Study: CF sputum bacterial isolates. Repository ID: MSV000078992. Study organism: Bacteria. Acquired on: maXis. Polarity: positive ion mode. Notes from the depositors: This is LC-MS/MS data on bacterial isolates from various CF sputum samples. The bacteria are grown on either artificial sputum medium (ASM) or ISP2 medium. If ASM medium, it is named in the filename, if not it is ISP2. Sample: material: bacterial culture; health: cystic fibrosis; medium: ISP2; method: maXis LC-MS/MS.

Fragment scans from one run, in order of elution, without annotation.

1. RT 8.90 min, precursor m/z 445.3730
1. 109.104/50
2. 133.025/48
3. 184.063/42
4. 226.078/47
5. 315.281/50
6. 355.072/63
7. 389.214/47
8. 412.337/50
9. 443.329/100
10. 443.351/62

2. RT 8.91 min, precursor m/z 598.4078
1. 108.091/35
2. 114.056/35
3. 145.078/37
4. 197.101/34
5. 288.198/62
6. 325.335/42
7. 387.187/34
8. 595.384/40
9. 596.877/37
10. 598.404/100

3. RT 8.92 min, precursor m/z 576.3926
1. 123.081/22
2. 133.089/21
3. 146.113/27
4. 149.948/21
5. 196.107/26
6. 264.128/22
7. 501.404/29
8. 573.412/48
9. 573.453/24
10. 576.389/100

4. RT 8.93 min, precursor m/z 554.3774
1. 119.099/21
2. 133.086/33
3. 137.060/20
4. 195.178/20
5. 206.138/24
6. 295.152/33
7. 308.222/22
8. 551.369/43
9. 552.390/24
10. 554.374/100

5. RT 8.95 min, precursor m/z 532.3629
1. 177.112/25
2. 188.107/20
3. 330.249/19
4. 360.296/20
5. 431.372/29
6. 465.212/21
7. 529.431/56
8. 530.385/23
9. 530.424/50
10. 532.361/100

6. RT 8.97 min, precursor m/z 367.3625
1. 107.086/74
2. 111.079/66
3. 121.104/70
4. 123.116/73
5. 253.115/66
6. 341.237/73
7. 345.839/66
8. 356.396/67
9. 365.188/100
10. 365.216/71

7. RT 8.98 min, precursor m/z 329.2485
1. 95.087/45
2. 135.085/41
3. 137.091/47
4. 137.128/43
5. 175.063/100
6. 176.075/47
7. 201.072/45
8. 217.078/42
9. 228.107/46
10. 327.213/49

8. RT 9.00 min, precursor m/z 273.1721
1. 93.066/20
2. 146.053/21
3. 150.119/24
4. 154.066/24
5. 175.064/100
6. 188.068/40
7. 190.051/21
8. 200.065/29
9. 202.083/23
10. 231.278/22

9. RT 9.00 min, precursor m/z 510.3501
1. 164.144/61
2. 288.187/67
3. 332.741/63
4. 361.188/69
5. 393.229/61
6. 491.572/61
7. 507.245/71
8. 507.321/75
9. 507.328/64
10. 507.346/100

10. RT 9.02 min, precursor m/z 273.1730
1. 109.095/21
2. 122.972/20
3. 147.071/29
4. 164.989/22
5. 175.064/100
6. 188.072/36
7. 200.077/19
8. 202.087/33
9. 216.101/22
10. 230.108/30

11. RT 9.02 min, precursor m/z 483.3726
1. 123.044/66
2. 133.105/70
3. 173.088/78
4. 177.093/90
5. 185.127/66
6. 208.143/80
7. 238.126/76
8. 281.099/71
9. 304.185/70
10. 481.267/100

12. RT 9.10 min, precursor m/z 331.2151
1. 175.066/92
2. 176.066/100
3. 188.069/74
4. 196.099/52
5. 204.162/58
6. 222.020/60
7. 234.071/64
8. 241.080/67
9. 261.102/53
10. 312.850/49

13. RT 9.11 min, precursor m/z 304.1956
1. 102.990/12
2. 146.060/23
3. 147.064/21
4. 161.139/14
5. 175.063/100
6. 176.064/24
7. 188.069/39
8. 202.084/33
9. 203.088/12
10. 258.154/16

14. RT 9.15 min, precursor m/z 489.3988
1. 219.059/27
2. 230.918/28
3. 240.926/29
4. 289.253/31
5. 320.191/28
6. 389.340/37
7. 417.774/27
8. 487.362/100
9. 487.413/43
10. 489.393/70

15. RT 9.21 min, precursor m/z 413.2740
1. 82.021/20
2. 121.102/21
3. 152.150/27
4. 157.092/22
5. 171.002/22
6. 189.017/100
7. 197.120/20
8. 259.228/20
9. 301.142/91
10. 411.262/22

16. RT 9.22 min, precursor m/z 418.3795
1. 97.065/34
2. 165.092/36
3. 187.113/36
4. 331.266/36
5. 333.181/36
6. 337.192/36
7. 364.015/38
8. 375.222/41
9. 416.418/81
10. 418.377/100

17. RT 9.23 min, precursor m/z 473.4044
1. 123.034/49
2. 181.163/51
3. 202.989/49
4. 242.997/52
5. 265.140/49
6. 387.280/69
7. 444.495/54
8. 471.281/100
9. 471.325/67
10. 471.387/69

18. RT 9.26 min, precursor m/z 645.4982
1. 304.190/29
2. 305.195/17
3. 306.202/16
4. 310.178/15
5. 312.326/29
6. 577.432/13
7. 642.443/17
8. 643.427/14
9. 643.484/21
10. 645.491/100

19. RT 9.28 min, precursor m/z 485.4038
1. 123.041/76
2. 149.133/73
3. 215.088/82
4. 233.131/75
5. 314.186/75
6. 333.805/79
7. 371.250/81
8. 385.199/81
9. 398.972/79
10. 417.365/100

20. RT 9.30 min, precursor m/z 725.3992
1. 295.226/54
2. 321.241/60
3. 389.267/88
4. 391.170/42
5. 615.461/95
6. 651.428/100
7. 687.404/88
8. 688.398/57
9. 689.418/47
10. 723.384/66

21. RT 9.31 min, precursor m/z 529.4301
1. 53.903/45
2. 123.042/82
3. 165.086/46
4. 226.943/47
5. 266.118/44
6. 349.315/46
7. 350.201/48
8. 527.308/53
9. 527.390/51
10. 527.459/100

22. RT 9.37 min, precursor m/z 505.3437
1. 111.001/68
2. 193.078/72
3. 206.764/45
4. 402.354/45
5. 445.375/50
6. 502.386/71
7. 502.418/49
8. 503.262/54
9. 503.313/68
10. 503.403/100

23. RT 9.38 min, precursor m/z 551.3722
1. 151.152/50
2. 163.069/47
3. 185.120/47
4. 221.084/47
5. 328.149/59
6. 481.274/58
7. 483.346/55
8. 548.331/74
9. 549.259/58
10. 549.345/100

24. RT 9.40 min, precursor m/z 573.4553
1. 221.114/44
2. 245.180/52
3. 317.235/42
4. 333.264/45
5. 364.285/40
6. 473.400/54
7. 557.448/51
8. 570.455/47
9. 571.388/79
10. 571.472/100

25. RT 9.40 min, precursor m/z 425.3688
1. 95.085/75
2. 138.895/68
3. 169.055/74
4. 178.032/72
5. 179.104/74
6. 181.080/100
7. 196.107/70
8. 240.926/75
9. 331.210/68
10. 401.249/70

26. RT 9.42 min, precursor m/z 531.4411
1. 130.159/37
2. 153.055/43
3. 177.125/37
4. 251.213/34
5. 263.169/45
6. 279.131/34
7. 299.194/36
8. 471.382/35
9. 528.313/37
10. 529.425/100

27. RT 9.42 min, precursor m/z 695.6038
1. 251.993/32
2. 279.158/34
3. 291.213/34
4. 389.198/34
5. 397.339/67
6. 439.258/31
7. 495.238/31
8. 629.479/35
9. 692.502/33
10. 695.599/100

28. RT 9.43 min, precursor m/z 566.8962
1. 199.098/35
2. 226.952/100
3. 245.124/34
4. 276.189/32
5. 282.319/37
6. 312.098/37
7. 362.928/41
8. 423.321/54
9. 563.361/42
10. 565.284/52

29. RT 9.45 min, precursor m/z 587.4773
1. 142.916/43
2. 203.086/51
3. 232.060/39
4. 249.113/39
5. 251.121/38
6. 301.097/38
7. 304.192/43
8. 583.551/40
9. 585.425/56
10. 585.488/100

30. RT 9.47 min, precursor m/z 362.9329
1. 117.012/22
2. 158.965/27
3. 191.059/21
4. 226.950/29
5. 264.280/22
6. 321.229/26
7. 347.224/24
8. 360.379/26
9. 361.225/36
10. 361.270/100

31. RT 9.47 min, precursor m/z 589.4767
1. 193.087/28
2. 310.195/29
3. 413.153/32
4. 586.362/35
5. 586.414/33
6. 586.441/27
7. 586.507/39
8. 587.449/100
9. 587.497/48
10. 589.472/39

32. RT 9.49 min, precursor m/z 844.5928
1. 253.115/63
2. 350.268/60
3. 363.252/66
4. 417.351/60
5. 419.195/62
6. 840.721/62
7. 841.580/100
8. 842.566/74
9. 842.604/80
10. 844.597/84

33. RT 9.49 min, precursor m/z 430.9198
1. 100.088/84
2. 109.101/89
3. 165.104/91
4. 237.117/93
5. 242.123/88
6. 257.149/86
7. 305.227/100
8. 335.229/89
9. 415.276/82
10. 426.319/91

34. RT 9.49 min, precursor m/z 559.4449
1. 68.983/40
2. 181.043/40
3. 193.087/54
4. 226.955/46
5. 235.134/36
6. 375.315/49
7. 438.778/40
8. 525.347/35
9. 557.432/100
10. 557.455/82

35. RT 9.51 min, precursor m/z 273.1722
1. 52.057/21
2. 130.073/20
3. 134.057/22
4. 147.069/26
5. 159.069/28
6. 175.064/100
7. 177.080/21
8. 188.070/64
9. 198.141/27
10. 202.089/21

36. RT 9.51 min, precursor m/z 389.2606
1. 173.062/71
2. 199.154/62
3. 209.129/71
4. 277.142/65
5. 302.189/64
6. 303.224/72
7. 310.862/71
8. 330.371/74
9. 387.228/100
10. 387.274/81

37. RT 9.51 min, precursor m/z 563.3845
1. 109.103/22
2. 226.952/100
3. 334.191/21
4. 497.414/26
5. 560.435/26
6. 561.338/37
7. 561.369/27
8. 561.388/24
9. 561.441/44
10. 563.379/88

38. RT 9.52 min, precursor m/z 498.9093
1. 165.056/17
2. 201.108/19
3. 226.952/100
4. 227.162/17
5. 413.396/18
6. 495.366/23
7. 496.341/49
8. 496.833/32
9. 497.195/19
10. 497.315/22

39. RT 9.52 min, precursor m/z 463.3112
1. 153.131/80
2. 196.091/91
3. 263.136/81
4. 341.151/83
5. 371.223/97
6. 401.297/97
7. 403.361/81
8. 406.297/81
9. 461.288/100
10. 461.404/83

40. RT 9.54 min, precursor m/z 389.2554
1. 103.958/10
2. 151.145/11
3. 182.032/10
4. 261.138/9
5. 326.986/9
6. 333.208/9
7. 365.912/11
8. 387.200/17
9. 387.239/41
10. 389.252/100

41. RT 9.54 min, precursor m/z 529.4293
1. 123.041/66
2. 150.136/32
3. 210.077/33
4. 280.912/32
5. 345.269/31
6. 407.348/36
7. 471.371/33
8. 526.826/32
9. 527.425/81
10. 529.426/100

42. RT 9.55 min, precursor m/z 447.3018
1. 111.113/51
2. 123.048/49
3. 207.056/53
4. 259.020/67
5. 387.225/74
6. 389.198/68
7. 399.243/60
8. 445.272/85
9. 445.320/100
10. 445.369/88

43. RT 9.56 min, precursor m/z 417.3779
1. 104.995/58
2. 107.038/52
3. 193.048/49
4. 212.142/47
5. 267.112/46
6. 284.278/48
7. 286.150/54
8. 331.291/50
9. 401.305/47
10. 417.378/100

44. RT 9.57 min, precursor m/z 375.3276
1. 137.100/73
2. 149.128/73
3. 151.113/75
4. 258.156/100
5. 261.164/97
6. 297.179/85
7. 315.218/65
8. 315.258/77
9. 372.233/80
10. 373.182/73

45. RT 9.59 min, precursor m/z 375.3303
1. 107.047/60
2. 109.102/100
3. 123.043/64
4. 123.083/64
5. 132.915/73
6. 173.025/68
7. 263.159/75
8. 265.110/66
9. 277.225/79
10. 373.213/86

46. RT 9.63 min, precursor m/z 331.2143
1. 137.102/19
2. 147.852/20
3. 175.065/56
4. 177.072/19
5. 185.101/21
6. 188.080/18
7. 231.090/20
8. 273.141/18
9. 289.161/23
10. 331.212/100

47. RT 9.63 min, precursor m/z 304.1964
1. 51.030/15
2. 88.056/11
3. 96.861/12
4. 170.014/12
5. 174.051/21
6. 175.064/100
7. 176.071/14
8. 188.069/24
9. 202.087/20
10. 203.091/11

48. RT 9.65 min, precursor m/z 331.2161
1. 111.051/16
2. 115.057/16
3. 123.001/16
4. 150.060/17
5. 168.102/20
6. 176.104/16
7. 189.078/19
8. 233.116/16
9. 269.871/17
10. 331.212/100

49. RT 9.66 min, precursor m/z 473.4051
1. 173.140/39
2. 182.089/40
3. 221.131/37
4. 329.243/46
5. 385.203/40
6. 389.225/37
7. 415.251/39
8. 417.229/44
9. 431.264/39
10. 473.401/100

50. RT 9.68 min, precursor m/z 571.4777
1. 199.210/66
2. 254.215/56
3. 371.323/59
4. 469.066/56
5. 524.864/57
6. 541.356/58
7. 569.302/63
8. 569.333/67
9. 569.367/77
10. 569.459/100

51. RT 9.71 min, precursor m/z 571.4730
1. 123.041/18
2. 235.089/19
3. 329.153/19
4. 348.198/18
5. 363.214/19
6. 568.415/21
7. 569.425/24
8. 569.434/28
9. 569.456/34
10. 571.468/100

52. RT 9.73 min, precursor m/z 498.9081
1. 158.964/66
2. 217.127/21
3. 226.951/100
4. 367.219/23
5. 378.165/24
6. 496.270/22
7. 496.326/37
8. 496.822/38
9. 496.953/29
10. 497.301/41

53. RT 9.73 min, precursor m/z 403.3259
1. 130.043/67
2. 135.114/70
3. 187.140/73
4. 207.027/73
5. 235.141/73
6. 237.119/77
7. 319.180/67
8. 347.254/67
9. 400.309/69
10. 401.228/100

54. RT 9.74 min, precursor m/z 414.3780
1. 111.087/78
2. 148.053/66
3. 149.099/75
4. 168.063/75
5. 177.085/72
6. 202.165/78
7. 211.090/79
8. 235.975/100
9. 411.754/72
10. 412.267/75

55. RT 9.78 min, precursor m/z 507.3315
1. 123.043/27
2. 145.104/17
3. 183.068/18
4. 230.066/17
5. 235.129/24
6. 268.079/18
7. 272.071/18
8. 322.131/17
9. 505.341/100
10. 507.334/58

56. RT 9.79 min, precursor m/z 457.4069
1. 136.118/30
2. 153.052/33
3. 158.126/25
4. 245.077/23
5. 304.022/29
6. 313.203/22
7. 325.178/23
8. 428.067/23
9. 455.302/23
10. 457.402/100

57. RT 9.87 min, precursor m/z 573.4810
1. 125.045/22
2. 159.114/26
3. 347.303/25
4. 355.255/21
5. 515.457/25
6. 570.454/23
7. 570.714/23
8. 571.286/28
9. 571.466/69
10. 573.486/100

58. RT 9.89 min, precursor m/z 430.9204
1. 118.127/19
2. 158.965/83
3. 226.952/100
4. 293.171/22
5. 319.195/32
6. 360.379/19
7. 365.167/19
8. 429.255/34
9. 429.309/23
10. 429.329/26

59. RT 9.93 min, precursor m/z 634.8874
1. 158.964/32
2. 181.086/18
3. 226.950/100
4. 251.129/31
5. 295.154/20
6. 362.926/20
7. 563.358/19
8. 609.402/18
9. 631.428/21
10. 631.519/51

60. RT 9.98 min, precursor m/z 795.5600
1. 177.122/51
2. 184.075/58
3. 226.948/100
4. 227.807/44
5. 302.926/44
6. 469.329/57
7. 482.362/46
8. 498.889/54
9. 793.522/47
10. 793.590/46
